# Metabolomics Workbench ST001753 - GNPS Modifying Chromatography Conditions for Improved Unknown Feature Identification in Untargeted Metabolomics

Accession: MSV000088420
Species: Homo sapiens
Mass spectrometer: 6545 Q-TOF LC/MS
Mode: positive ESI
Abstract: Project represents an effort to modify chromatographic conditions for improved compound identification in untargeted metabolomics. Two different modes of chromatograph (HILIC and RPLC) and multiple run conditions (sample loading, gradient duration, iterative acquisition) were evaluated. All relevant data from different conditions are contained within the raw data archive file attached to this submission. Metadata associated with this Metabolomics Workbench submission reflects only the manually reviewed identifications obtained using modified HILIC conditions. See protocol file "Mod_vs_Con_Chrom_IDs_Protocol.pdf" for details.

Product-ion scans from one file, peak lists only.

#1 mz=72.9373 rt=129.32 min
42.0331	82
43.0313	137
44.0504	442
44.0940	48
55.9349	560
72.9372	1000

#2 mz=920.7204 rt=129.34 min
40.9610	21
350.9414	10
535.9299	9
565.9719	8
632.5560	9
645.8254	12
697.6547	8
717.8748	12
816.1274	6
818.0553	6
852.5677	7
853.7197	11
920.7166	1000

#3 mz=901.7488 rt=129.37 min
46.0664	514
109.1011	125
388.6903	116
573.4766	172
599.5020	151
600.5045	230
601.5102	566
602.5159	1000
603.5237	814
604.5284	680
623.4991	97
645.4787	93
866.7495	97
884.7647	628

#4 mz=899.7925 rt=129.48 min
263.2351	68
599.5018	287
600.5057	604
601.5174	492
602.5212	1000
603.5269	77
882.7607	329
899.7875	619

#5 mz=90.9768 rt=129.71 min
65.0393	1000
72.9292	328
73.0844	548

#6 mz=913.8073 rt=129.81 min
121.0504	94
262.2247	62
265.2669	64
362.9271	64
488.8718	76
599.5059	37
614.6047	43
624.4313	39
628.5323	67
778.5463	43
778.8633	54
804.0410	40
895.8633	295
913.8044	1000

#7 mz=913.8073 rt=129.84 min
264.2687	123
398.8925	17
438.8734	30
492.8826	11
496.8365	54
600.5001	36
619.3955	24
702.6156	43
720.8724	59
846.2735	20
864.7448	16
895.8647	137
896.8312	21
913.7996	1000

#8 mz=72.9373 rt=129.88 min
42.0344	117
44.0502	611
55.9349	321
72.9370	1000

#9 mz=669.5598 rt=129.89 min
100.1131	10
135.1125	10
147.1132	8
149.1355	14
175.1491	10
226.9448	7
301.2125	130
302.2137	16
397.2237	7
465.8224	6
581.2280	7
653.4490	6
669.5558	1000

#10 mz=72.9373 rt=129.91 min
42.0355	171
43.0417	101
44.0136	174
44.0504	1000
44.9970	169
45.0337	224
46.0658	104
55.9342	781
57.0571	206
72.9371	702

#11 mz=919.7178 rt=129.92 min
46.0643	9
74.0966	9
207.1155	7
226.9508	10
919.7141	1000

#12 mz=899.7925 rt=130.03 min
95.0855	48
263.2359	52
599.5021	249
600.5057	564
601.5175	467
602.5211	1000
603.5249	86
604.5367	57
882.7595	308
899.7864	590

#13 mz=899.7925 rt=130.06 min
263.2353	53
599.5022	274
600.5044	607
601.5168	493
602.5212	1000
603.5259	97
604.5355	59
882.7612	309
883.7604	40
899.7870	588

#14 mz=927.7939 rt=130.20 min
46.0658	1000

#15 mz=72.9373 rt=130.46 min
42.0341	195
44.0139	210
44.0501	527
45.0343	98
45.0528	44
55.9346	619
57.0564	72
72.9375	1000

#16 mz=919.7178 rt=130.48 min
90.9761	13
637.4521	7
919.7141	1000

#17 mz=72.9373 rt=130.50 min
42.0350	206
43.0190	108
43.0424	69
44.0500	1000
44.9973	57
46.0643	76
55.9345	765
59.0669	68
72.9374	787

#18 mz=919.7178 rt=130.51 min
637.4749	8
642.0023	6
919.7141	1000

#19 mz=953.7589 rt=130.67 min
74.0969	222
100.1097	15
226.9494	54
489.8730	11
539.3932	11
623.4883	14
673.5043	11
681.8886	12
682.8714	12
716.7037	13
762.0562	31
793.6228	19
885.5010	14
953.7520	1000

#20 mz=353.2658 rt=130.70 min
57.0580	426
64.9777	114
80.9470	462
83.0854	351
161.0941	394
166.0882	166
203.0843	107
265.1179	250
294.9842	132
297.0904	129
307.1989	193
307.7947	125
308.1981	140
353.2631	1000

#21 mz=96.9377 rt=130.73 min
54.9373	57
55.0542	117
55.9462	1000
64.9772	113
80.0374	270

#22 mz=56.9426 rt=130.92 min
55.9350	1000
55.9625	15
56.0505	294
56.0801	9
56.9427	150
56.9635	9

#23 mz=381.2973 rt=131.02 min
64.9773	117
132.9787	115
147.1148	200
178.8680	44
187.1019	296
201.1636	56
209.0792	248
256.9816	78
265.0717	71
282.1719	74
293.1358	65
321.1617	211
329.8010	196
381.2954	1000

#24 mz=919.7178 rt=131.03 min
100.1099	9
541.6723	7
606.5452	7
655.4945	10
715.7228	6
775.9939	8
804.5440	5
851.7485	9
874.8174	7
919.7137	1000

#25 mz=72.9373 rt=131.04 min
42.0337	242
44.0499	761
55.9348	778
56.0498	59
57.0580	59
72.9367	1000

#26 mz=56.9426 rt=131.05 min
41.0260	331
41.0384	1000
41.0620	59
56.9407	678

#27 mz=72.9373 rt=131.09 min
44.0502	645
44.9973	76
45.0334	47
55.9348	514
72.9373	1000

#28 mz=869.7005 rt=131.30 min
40.9613	14
59.0607	16
226.9439	14
439.1974	10
546.4508	8
666.8347	8
704.7957	6
802.9532	6
832.5452	6
869.6975	1000

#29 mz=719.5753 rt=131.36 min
72.0819	12
158.9599	13
161.1274	10
226.9523	9
255.2107	28
351.2267	179
352.2321	9
369.3493	17
473.8120	16
515.0898	32
561.3302	9
592.4792	14
640.6917	12
719.5721	1000

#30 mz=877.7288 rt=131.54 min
46.0657	584
877.7228	1000

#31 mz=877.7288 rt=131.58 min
46.0657	546
47.0690	32
877.7234	1000

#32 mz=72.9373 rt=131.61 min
43.0178	103
44.0497	1000
45.0538	138
46.0641	188
55.0198	137
55.9347	937
58.0236	90
72.9376	899

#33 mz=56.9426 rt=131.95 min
41.0379	447
56.9392	1000

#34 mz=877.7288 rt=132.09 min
46.0656	503
47.0691	40
877.7228	1000

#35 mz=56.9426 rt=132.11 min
55.9348	1000
56.0500	443
56.9422	346

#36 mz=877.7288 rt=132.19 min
46.0658	542
47.0691	30
621.4858	28
877.7236	1000

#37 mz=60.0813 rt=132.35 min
44.0501	1000
45.0578	342
60.0816	125

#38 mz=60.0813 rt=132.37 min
43.0291	59
44.0500	1000
45.0580	478
60.0808	220

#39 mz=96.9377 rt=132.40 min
46.9871	663
54.9393	737
55.9439	206
62.9825	423
64.9781	1000
67.0540	731

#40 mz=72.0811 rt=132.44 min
41.0398	42
42.0351	277
42.6549	43
44.0504	1000
55.9343	128
55.9567	64
72.0807	157

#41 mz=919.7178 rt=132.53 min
90.9770	76
135.1155	15
216.9160	39
369.3596	27
429.3625	49
441.8701	32
607.5748	25
680.8885	11
715.8158	14
784.8927	11
834.6165	13
867.0297	18
874.9433	18
919.7162	1000

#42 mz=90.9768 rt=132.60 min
42.0360	40
45.0343	167
65.0392	1000

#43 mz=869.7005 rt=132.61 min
193.1966	6
226.9460	18
362.9238	6
403.3116	17
487.3727	10
515.1250	9
540.8824	14
587.4420	9
619.8534	9
666.8243	6
684.5821	8
734.7465	7
819.1430	11
869.6996	1000

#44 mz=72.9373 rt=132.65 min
41.0140	194
42.0352	324
44.0498	603
44.9969	126
55.9349	738
72.9375	1000

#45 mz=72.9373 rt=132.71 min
42.0339	60
43.0181	84
43.0351	42
44.0500	381
45.0314	29
55.9349	679
57.0571	38
72.9372	1000

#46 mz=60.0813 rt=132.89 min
44.0499	1000
45.0577	416
60.0810	146

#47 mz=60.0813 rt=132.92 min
44.0502	1000
45.0578	512
60.0813	247

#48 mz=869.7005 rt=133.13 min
141.9797	9
157.0850	11
158.9613	21
216.9241	16
262.2198	9
294.9325	13
461.8556	19
475.2322	8
496.7838	16
603.5235	12
652.8300	14
754.5314	8
866.6376	9
869.6963	1000

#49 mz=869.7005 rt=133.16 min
226.9476	7
394.8795	12
430.9151	11
520.8190	11
540.8210	7
551.8052	11
675.4177	9
676.7067	14
779.0300	18
801.6398	8
805.0035	20
807.0342	15
851.7189	7
869.6961	1000

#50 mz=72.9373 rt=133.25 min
43.0405	63
44.0504	752
45.0335	44
45.0536	70
55.9349	1000
56.0488	64
57.0563	45
70.0642	63
72.9369	668

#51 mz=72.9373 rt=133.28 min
42.0340	239
44.0502	1000
44.1701	41
55.9349	860
56.0490	104
72.9363	300

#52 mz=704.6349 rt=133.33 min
184.0695	1000
185.0749	76
226.9536	193
301.2078	528
338.1412	318
362.9373	111
369.3476	362
422.9640	238
432.8404	74
485.7253	153
500.1414	164
500.9938	170
583.6586	111
634.5206	214

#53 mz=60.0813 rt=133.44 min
44.0503	1000
45.0578	320
60.0811	207

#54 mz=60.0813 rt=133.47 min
44.0503	1000
45.0580	292

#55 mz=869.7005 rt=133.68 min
197.0636	18
319.2242	9
323.9702	16
543.4811	8
578.5193	16
607.3848	12
612.3458	13
695.5726	11
696.7662	6
796.6454	8
867.6564	9
869.6980	1000

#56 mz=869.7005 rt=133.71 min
50.0013	7
55.0525	34
76.9960	19
292.9602	7
437.1826	19
527.1714	6
529.8420	8
566.8817	12
589.0213	15
599.4971	7
687.8755	5
868.1655	13
869.7003	1000

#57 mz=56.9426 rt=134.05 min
55.9346	1000
55.9699	12
56.0498	87
56.1860	32
56.9410	294
56.9645	213
57.0468	141

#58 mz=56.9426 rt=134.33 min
55.9348	1000
56.0495	165
56.9424	218
57.4155	23

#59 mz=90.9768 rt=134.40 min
44.0494	1000
44.0702	56
51.0242	254
65.0397	987

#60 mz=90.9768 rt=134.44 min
41.0369	60
63.0239	135
65.0382	1000

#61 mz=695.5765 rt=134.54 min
327.2279	126
328.2308	7
369.3516	6
695.5733	1000

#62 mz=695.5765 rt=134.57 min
327.2278	131
328.2303	9
695.5735	1000

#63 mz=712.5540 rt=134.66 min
40.9614	453
106.9663	23
226.9470	82
292.0340	140
344.2237	56
430.9018	70
440.7661	119
440.8838	76
467.4682	24
508.8873	37
523.4844	31
574.8149	138
648.6847	25
712.5558	1000

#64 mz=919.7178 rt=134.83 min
90.9744	29
100.1061	20
262.2316	21
265.3218	6
453.3339	14
580.0046	6
647.8589	8
834.1725	21
856.5835	21
917.6894	5
919.7132	1000

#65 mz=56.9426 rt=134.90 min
55.9347	1000
56.0501	253
56.3688	38
56.9421	436
56.9648	203

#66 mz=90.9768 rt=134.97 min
41.0393	701
65.0390	1000

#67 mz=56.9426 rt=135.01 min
55.9348	1000
56.0492	147
56.9410	224
56.9634	55

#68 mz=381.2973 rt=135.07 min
64.9771	165
100.1104	193
123.1144	37
158.9627	54
239.0412	151
248.8695	104
249.8138	41
261.9055	149
271.2401	45
290.7945	46
294.3035	207
339.2186	189
376.7068	97
381.2966	1000

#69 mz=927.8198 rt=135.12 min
46.0658	1000
47.0684	96
290.2465	43
606.5349	55
893.9028	43
927.8119	135

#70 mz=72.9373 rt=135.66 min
42.0340	141
44.0502	711
45.0338	80
55.9346	663
72.9370	1000

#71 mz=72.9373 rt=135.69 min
42.0343	447
43.0179	251
43.0401	44
44.0504	653
45.0160	100
46.0656	79
55.9343	983
56.0484	63
57.0585	71
72.9368	1000

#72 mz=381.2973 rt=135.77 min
74.0995	567
161.1292	152
187.0280	328
187.1422	477
192.1083	390
244.8749	85
245.9379	67
274.9116	98
309.1690	87
329.0071	336
331.1497	67
338.2450	260
349.2164	127
381.2974	1000

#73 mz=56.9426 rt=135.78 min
40.0283	382
41.0273	682
41.0390	343
56.9416	1000

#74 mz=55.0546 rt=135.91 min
53.9393	1000
53.9617	86
54.9381	986
54.9527	146
54.9729	32

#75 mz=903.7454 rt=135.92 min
46.0657	1000
47.0691	44
903.7379	789

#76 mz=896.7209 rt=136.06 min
420.8719	19
489.8105	42
522.8979	28
527.6344	10
556.7177	12
557.7775	10
652.5512	11
828.5451	21
828.9136	11
829.0620	22
832.8444	24
838.8454	13
858.7221	27
896.7192	1000

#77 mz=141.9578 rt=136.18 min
51.9406	154
55.9347	45
56.9426	1000
67.9350	174
68.9411	53
72.9361	42
96.9385	104
97.9687	102
98.0612	51

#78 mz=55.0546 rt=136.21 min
53.9401	195
54.9371	1000

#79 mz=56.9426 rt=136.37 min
55.9345	1000
55.9622	20
56.0492	243
56.1063	35
56.9423	420
56.9632	73

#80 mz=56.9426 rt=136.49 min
41.0385	292
56.9416	1000

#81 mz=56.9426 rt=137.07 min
41.0377	277
56.9412	1000

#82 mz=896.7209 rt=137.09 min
200.9474	15
226.9526	11
228.1586	8
280.8887	10
369.3518	13
418.8682	7
420.8935	8
514.8796	12
616.4940	7
721.2441	10
740.7413	10
760.8262	10
821.2809	6
896.7148	1000

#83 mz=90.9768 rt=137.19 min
62.9635	272
65.0389	1000
73.9283	678
73.9520	56

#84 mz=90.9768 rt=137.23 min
46.0676	56
65.0388	1000
72.9365	60
73.0817	214
74.9325	49

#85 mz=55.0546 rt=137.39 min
53.0390	1000

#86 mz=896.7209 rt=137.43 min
121.0478	23
164.9553	7
226.9470	31
229.2666	7
327.0103	17
500.8163	9
556.8511	29
566.9051	7
624.8484	20
718.9944	22
828.5369	17
833.0226	12
873.4307	14
896.7194	1000

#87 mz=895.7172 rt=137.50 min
90.9779	18
227.1905	8
246.1327	7
362.9240	7
545.3538	8
550.6548	10
555.8321	8
623.8515	8
739.6266	15
785.7371	10
828.5561	9
843.0222	6
895.7139	1000

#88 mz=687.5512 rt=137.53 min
200.9505	173
209.0348	60
226.9491	264
343.6855	53
353.2358	161
355.0582	58
369.1775	71
415.8820	184
432.0880	21
493.8062	138
653.1553	86
654.3361	93
687.5597	1000

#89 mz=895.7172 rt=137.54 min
273.1497	6
336.9169	6
426.8413	9
460.0439	6
487.9744	10
577.8619	8
607.9252	8
624.8586	9
797.7364	6
895.7138	1000

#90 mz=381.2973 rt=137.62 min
97.0976	228
111.1166	76
147.0807	356
153.0482	182
155.0628	312
168.8636	96
185.0954	305
196.1278	167
229.8008	108
236.0889	75
275.8345	96
338.3693	362
349.1933	167
381.2989	1000

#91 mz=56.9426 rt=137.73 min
41.0382	390
54.9373	629
56.9417	1000
